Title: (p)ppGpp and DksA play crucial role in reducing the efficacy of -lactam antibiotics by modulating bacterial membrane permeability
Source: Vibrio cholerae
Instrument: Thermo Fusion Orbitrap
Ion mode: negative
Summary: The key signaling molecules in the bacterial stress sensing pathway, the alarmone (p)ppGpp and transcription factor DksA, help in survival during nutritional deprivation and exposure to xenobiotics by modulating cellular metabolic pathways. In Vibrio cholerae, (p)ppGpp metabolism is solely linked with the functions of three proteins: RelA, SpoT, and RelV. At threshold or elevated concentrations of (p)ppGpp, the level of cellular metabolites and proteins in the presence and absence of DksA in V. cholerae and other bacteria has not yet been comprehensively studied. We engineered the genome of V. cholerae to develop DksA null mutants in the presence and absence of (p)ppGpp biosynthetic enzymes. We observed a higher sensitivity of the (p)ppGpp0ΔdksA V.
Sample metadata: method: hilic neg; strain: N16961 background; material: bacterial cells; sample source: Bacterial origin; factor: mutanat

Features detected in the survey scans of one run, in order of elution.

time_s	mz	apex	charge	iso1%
443	587.4761	2.8e4	2	102
443	878.9607	2.6e4	-	-
443	387.1221	2.6e4	-	-
443	810.0261	2.5e4	-	-
443	143.0253	2.3e4	-	-
443	785.4762	2.3e4	-	-
443	140.8327	2.3e4	-	-
443	908.4809	2.2e4	-	-
443	804.4645	2.1e4	-	-
443	200.9725	1.9e4	-	-
443	658.9761	1.8e4	-	-
443	223.9080	1.5e4	-	-
445	996.9907	3.9e4	2	76
445	833.4858	3.8e4	-	-
445	944.5098	3.7e4	-	-
445	82.0031	2.7e4	-	-
445	141.0587	2.6e4	-	-
445	141.0877	2.5e4	-	-
445	691.2089	2.5e4	-	-
445	682.9735	2.5e4	-	-
445	609.4892	2.4e4	-	-
445	856.9456	2.1e4	-	-
445	430.9689	1.7e4	-	-
445	100.0095	1.6e4	-	-
445	922.9749	1.5e4	-	-
445	222.9817	1.5e4	-	-
445	904.9870	1.4e4	-	-
447	768.5229	5.3e4	-	-
447	303.6109	5.2e4	-	-
447	843.0165	4.9e4	-	-
447	907.9800	4.6e4	-	-
447	874.4869	4.6e4	-	-
447	720.0116	4.5e4	-	-
447	446.9820	4.5e4	-	-
447	385.0086	4.5e4	-	-
447	347.0198	4.3e4	-	-
447	389.0598	4.2e4	-	-
447	925.0199	4.1e4	-	-
447	645.0162	4.1e4	-	-
447	866.9768	3.9e4	-	-
